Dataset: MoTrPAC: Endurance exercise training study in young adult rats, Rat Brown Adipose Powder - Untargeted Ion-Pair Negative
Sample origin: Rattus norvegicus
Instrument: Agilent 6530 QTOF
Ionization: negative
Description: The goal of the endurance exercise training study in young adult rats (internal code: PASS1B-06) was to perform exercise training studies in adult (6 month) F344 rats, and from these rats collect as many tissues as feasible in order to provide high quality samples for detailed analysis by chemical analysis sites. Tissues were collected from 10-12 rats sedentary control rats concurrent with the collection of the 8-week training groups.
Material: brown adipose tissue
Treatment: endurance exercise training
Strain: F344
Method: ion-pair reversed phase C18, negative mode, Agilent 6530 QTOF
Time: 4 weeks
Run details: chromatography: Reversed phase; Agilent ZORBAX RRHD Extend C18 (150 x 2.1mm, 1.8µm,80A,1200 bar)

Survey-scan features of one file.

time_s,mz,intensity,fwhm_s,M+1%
18,119.036,2.5e3,13,-
24,476.960,2.9e3,6,-
32,210.923,2.4e3,37,-
34,452.914,2.3e3,8,-
37,600.955,2.5e3,22,-
40,370.916,2.4e3,25,-
41,452.918,2.7e3,42,-
41,600.950,2.2e3,17,-
42,658.938,2.5e3,19,-
43,552.887,2.5e3,24,-
49,476.963,3.7e3,33,-
50,545.010,2.2e3,42,-
52,534.917,3.3e3,16,30
53,540.971,3.1e3,51,-
54,698.934,2.2e3,26,-
59,116.929,1.1e4,17,-
61,569.029,5.8e3,4,-
62,726.030,8.2e3,6,-
62,980.997,7.7e3,5,-
62,1038.964,3.9e3,7,-
62,760.981,3.6e3,6,-
62,858.967,2.9e3,6,-
63,666.017,1.2e4,4,-
63,405.019,9.5e3,4,-
63,1026.996,7.1e3,9,-
63,1025.999,5.9e3,7,-
63,1011.018,4.3e3,9,-
63,1037.955,3.6e3,5,-
63,857.964,3.1e3,4,-
63,945.991,3.1e3,7,-
64,601.990,6.7e3,9,-
64,224.036,4.8e3,6,-
65,1118.958,6.1e3,5,-
65,1134.944,5.6e3,6,-
66,1132.944,7.3e3,7,-
66,1050.943,7.2e3,6,-
66,690.949,6.0e3,5,-
66,1148.929,3.8e3,6,-
66,603.071,3.3e3,5,-
66,1150.921,3.1e3,5,-
67,896.938,1.2e4,6,-
67,798.956,1.2e4,7,-
67,814.930,1.1e4,6,-
67,716.947,9.5e3,7,-
67,667.025,9.1e3,4,-
67,405.025,9.1e3,4,-
67,912.913,8.8e3,6,-
67,746.894,8.7e3,6,-
67,700.974,8.4e3,7,-
67,847.015,7.8e3,4,-
67,732.924,7.5e3,5,-
67,1174.921,7.2e3,8,-
67,602.990,6.8e3,6,-
67,842.880,6.7e3,5,-
67,1108.882,6.3e3,4,-
67,1120.860,5.6e3,4,-
67,1130.907,5.5e3,6,-
67,844.881,5.5e3,4,-
67,536.956,5.2e3,9,-
67,1023.936,5.0e3,5,-
67,1065.947,4.9e3,6,-
67,799.039,4.5e3,4,-
67,928.890,4.3e3,5,-
67,685.080,3.7e3,4,-
67,783.063,3.6e3,4,-
68,1107.008,9.7e3,4,-
68,1189.012,8.1e3,4,-
68,618.964,8.1e3,8,-
68,830.905,6.9e3,5,-
68,1114.952,6.2e3,8,-
68,1147.967,4.7e3,7,-
68,749.032,4.5e3,4,-
74,214.049,1.1e4,4,-
74,242.080,1.0e4,4,-
74,74.026,3.4e3,4,-
75,402.165,8.7e3,4,-
75,325.126,6.6e3,8,-
75,271.005,5.0e3,9,-
75,286.977,4.0e3,4,-
76,839.121,1.1e4,4,-
76,589.092,8.1e3,4,-
76,714.106,7.3e3,3,-
76,521.033,2.3e3,4,-
77,616.130,1.2e4,4,-
77,964.135,1.1e4,4,-
77,883.161,1.1e4,4,-
77,503.047,3.8e3,4,-
77,111.948,3.0e3,6,-
77,998.240,2.9e3,3,-
78,299.104,5.7e3,5,-
78,1140.257,5.6e3,3,-
78,394.104,4.0e3,6,-
78,81.954,4.0e3,5,-
78,304.072,3.5e3,8,-
78,376.034,3.1e3,4,-
78,791.225,2.8e3,3,-
78,666.210,2.6e3,7,-
79,466.125,1.1e4,5,22
79,622.185,5.5e3,4,-
80,905.381,9.4e3,3,-
80,387.164,8.6e3,5,-
80,286.061,4.3e3,5,-
80,298.115,2.4e3,6,-
81,310.127,8.4e3,6,-
81,714.277,7.4e3,3,-
81,118.052,7.2e3,7,-
81,174.090,6.4e3,7,-
81,1045.009,6.4e3,5,-
81,426.131,5.0e3,4,-
81,131.083,4.0e3,6,-
81,166.030,4.0e3,4,-
81,334.082,3.6e3,6,-
81,1158.575,2.9e3,4,-
81,345.099,2.4e3,4,-
82,396.120,7.0e3,4,-
82,283.114,5.4e3,5,-
82,189.089,5.1e3,4,-
82,410.146,4.6e3,3,-
82,277.060,4.5e3,5,-
82,472.179,3.5e3,6,-
83,98.008,8.5e3,3,-
83,169.008,4.7e3,3,-
83,114.056,4.5e3,4,-
83,139.985,4.3e3,6,-
84,313.129,1.1e4,5,-
84,307.074,7.3e3,6,-
84,59.015,7.3e3,15,-
84,271.105,4.2e3,8,-
85,168.044,1.1e4,15,-
85,552.167,1.1e4,3,-
85,594.214,5.1e3,4,-
85,280.141,4.1e3,3,-
85,637.214,3.9e3,5,-
85,735.232,3.5e3,4,-
85,425.146,3.3e3,13,-
85,103.040,2.6e3,10,-
85,203.104,2.4e3,4,-
85,293.064,2.4e3,6,-
85,608.211,2.3e3,6,-
85,417.135,2.1e3,8,-
86,464.098,9.6e3,6,-
86,281.032,8.8e3,4,-
86,121.089,5.6e3,8,-
86,506.144,5.2e3,13,-
86,359.157,4.8e3,4,30
86,211.002,4.5e3,4,-
86,647.164,4.4e3,14,-
86,269.124,3.5e3,6,-
86,448.093,3.2e3,9,-
86,418.136,3.0e3,8,-
86,383.099,2.9e3,5,-
86,430.091,2.7e3,8,-
86,214.182,2.6e3,8,-
86,982.992,2.4e3,44,-
87,349.091,6.8e3,7,-
87,406.150,6.3e3,6,25
87,314.028,5.4e3,15,-
87,99.009,5.2e3,13,-
87,346.056,3.6e3,8,-
87,112.988,3.4e3,11,-
87,611.143,3.0e3,9,34
87,388.177,2.8e3,4,-
87,351.093,2.7e3,8,-
87,333.120,2.4e3,6,-
87,367.102,2.2e3,6,-
88,279.073,8.2e3,10,22
88,129.020,4.4e3,11,-
88,226.084,3.5e3,5,-
88,412.118,3.3e3,9,-
88,111.009,2.8e3,5,-
89,173.010,9.1e3,12,-
89,198.075,7.6e3,12,14
89,274.061,7.1e3,10,-
89,331.119,5.1e3,7,-
89,142.999,4.7e3,12,-
89,296.135,4.6e3,9,-
89,292.034,4.5e3,10,-
89,355.059,2.9e3,10,-
89,361.077,2.7e3,10,-
89,232.013,2.6e3,11,-
89,343.163,2.3e3,6,-
89,243.080,2.2e3,11,-
89,260.150,2.2e3,9,-
89,488.152,2.2e3,8,-
90,431.095,3.3e3,9,-
90,374.037,3.3e3,10,-
90,289.072,2.1e3,7,-
92,356.065,2.8e3,9,-
94,239.115,3.2e3,13,-
94,689.210,3.0e3,14,-
96,669.144,3.2e3,14,37
96,788.182,3.1e3,8,-
96,810.162,3.0e3,14,-
97,605.116,4.5e3,10,-
97,486.080,2.7e3,16,-
97,643.068,2.3e3,15,-
98,222.015,4.4e3,17,-
98,627.098,3.5e3,9,28
98,318.984,2.5e3,12,-
98,768.116,2.4e3,15,-
